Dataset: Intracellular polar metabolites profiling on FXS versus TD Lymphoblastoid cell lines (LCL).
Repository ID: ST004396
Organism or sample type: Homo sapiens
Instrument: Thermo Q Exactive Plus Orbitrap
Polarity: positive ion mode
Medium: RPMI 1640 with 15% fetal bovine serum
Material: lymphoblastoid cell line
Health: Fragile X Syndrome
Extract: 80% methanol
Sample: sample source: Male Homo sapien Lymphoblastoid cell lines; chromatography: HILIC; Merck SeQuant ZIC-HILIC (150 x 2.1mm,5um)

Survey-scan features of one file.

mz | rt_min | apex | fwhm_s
112.095 | 12.05 | 2.4e4 | 9
621.442 | 12.07 | 4.8e4 | 9
190.126 | 12.07 | 2.4e4 | 13
242.999 | 12.09 | 6.8e4 | 191
828.422 | 12.09 | 4.8e4 | 23
103.095 | 12.09 | 2.8e4 | 41
254.175 | 12.09 | 2.4e4 | 28
152.057 | 12.12 | 8.9e4 | 57
74.095 | 12.12 | 4.2e4 | 166
358.233 | 12.12 | 2.6e4 | 15
288.253 | 12.14 | 2.6e4 | 15
135.080 | 12.17 | 2.3e4 | 10
379.916 | 12.19 | 2.6e4 | 16
133.076 | 12.19 | 2.4e4 | 13
255.097 | 12.22 | 1.3e5 | 34
124.044 | 12.22 | 4.6e4 | 169
224.128 | 12.22 | 3.3e4 | 237
324.217 | 12.22 | 3.3e4 | 44
236.149 | 12.22 | 2.5e4 | 10
827.919 | 12.24 | 3.6e4 | 18
105.034 | 12.24 | 3.4e4 | 51
286.958 | 12.24 | 2.6e4 | 42
73.085 | 12.24 | 2.2e4 | 7
220.925 | 12.26 | 3.2e4 | 31
208.133 | 12.26 | 2.9e4 | 18
377.229 | 12.26 | 2.7e4 | 7
177.127 | 12.26 | 2.6e4 | 15
127.112 | 12.26 | 2.5e4 | 7
244.190 | 12.29 | 2.8e4 | 18
259.963 | 12.29 | 2.4e4 | 13
138.128 | 12.29 | 2.3e4 | 18
79.022 | 12.31 | 3.3e4 | 18
223.180 | 12.31 | 3.1e4 | 61
92.071 | 12.31 | 2.8e4 | 16
187.108 | 12.31 | 2.8e4 | 22
213.148 | 12.31 | 2.5e4 | 12
105.074 | 12.31 | 2.2e4 | 9
710.363 | 12.34 | 4.3e4 | 9
828.087 | 12.34 | 3.4e4 | 12
180.904 | 12.34 | 3.0e4 | 15
144.066 | 12.34 | 2.9e4 | 99
91.030 | 12.34 | 2.8e4 | 34
171.142 | 12.34 | 2.7e4 | 37
130.154 | 12.36 | 6.9e4 | 57
186.912 | 12.36 | 3.8e4 | 15
126.103 | 12.36 | 3.4e4 | 23
165.091 | 12.36 | 3.3e4 | 18
159.116 | 12.36 | 2.9e4 | 79
117.066 | 12.39 | 3.3e4 | 77
190.126 | 12.39 | 2.9e4 | 15
157.029 | 12.39 | 2.8e4 | 12
152.100 | 12.39 | 2.2e4 | 19
322.965 | 12.41 | 3.9e4 | 34
226.122 | 12.41 | 3.3e4 | 29
158.922 | 12.41 | 2.5e4 | 13
212.128 | 12.41 | 2.2e4 | 9
225.149 | 12.41 | 2.2e4 | 9
177.102 | 12.44 | 1.6e5 | 42
126.128 | 12.44 | 3.4e4 | 112
110.097 | 12.44 | 2.6e4 | 31
340.267 | 12.44 | 2.6e4 | 26
111.081 | 12.46 | 3.5e4 | 25
148.112 | 12.46 | 2.5e4 | 29
106.065 | 12.46 | 1.9e4 | 16
297.242 | 12.48 | 3.1e4 | 34
236.149 | 12.51 | 3.0e4 | 20
121.076 | 12.51 | 2.8e4 | 44
203.184 | 12.51 | 2.6e4 | 19
147.984 | 12.53 | 2.2e4 | 15
246.181 | 12.56 | 2.1e5 | 18
366.040 | 12.56 | 8.7e4 | 12
236.164 | 12.56 | 3.0e4 | 39
367.134 | 12.58 | 2.3e5 | 12
365.105 | 12.58 | 1.6e5 | 112
304.066 | 12.58 | 8.2e4 | 10
385.072 | 12.58 | 4.2e4 | 9
407.054 | 12.58 | 3.6e4 | 7
135.080 | 12.58 | 3.3e4 | 112
360.032 | 12.58 | 3.2e4 | 6
103.095 | 12.58 | 2.8e4 | 23
429.278 | 12.58 | 2.5e4 | 22
198.017 | 12.58 | 2.2e4 | 16
147.113 | 12.61 | 3.4e5 | 18
130.163 | 12.61 | 7.4e4 | 108
212.105 | 12.61 | 5.5e4 | 10
173.128 | 12.61 | 3.3e4 | 152
188.092 | 12.61 | 3.2e4 | 26
828.088 | 12.61 | 3.2e4 | 13
220.178 | 12.61 | 3.0e4 | 10
137.096 | 12.61 | 2.8e4 | 77
131.090 | 12.61 | 2.8e4 | 19
185.128 | 12.61 | 2.7e4 | 9
182.154 | 12.61 | 2.0e4 | 12
134.096 | 12.63 | 2.5e4 | 16
285.181 | 12.63 | 2.4e4 | 9
87.056 | 12.63 | 2.4e4 | 12
146.092 | 12.63 | 2.3e4 | 19
250.051 | 12.65 | 9.0e4 | 39
130.166 | 12.65 | 3.1e4 | 53
213.148 | 12.65 | 2.2e4 | 19
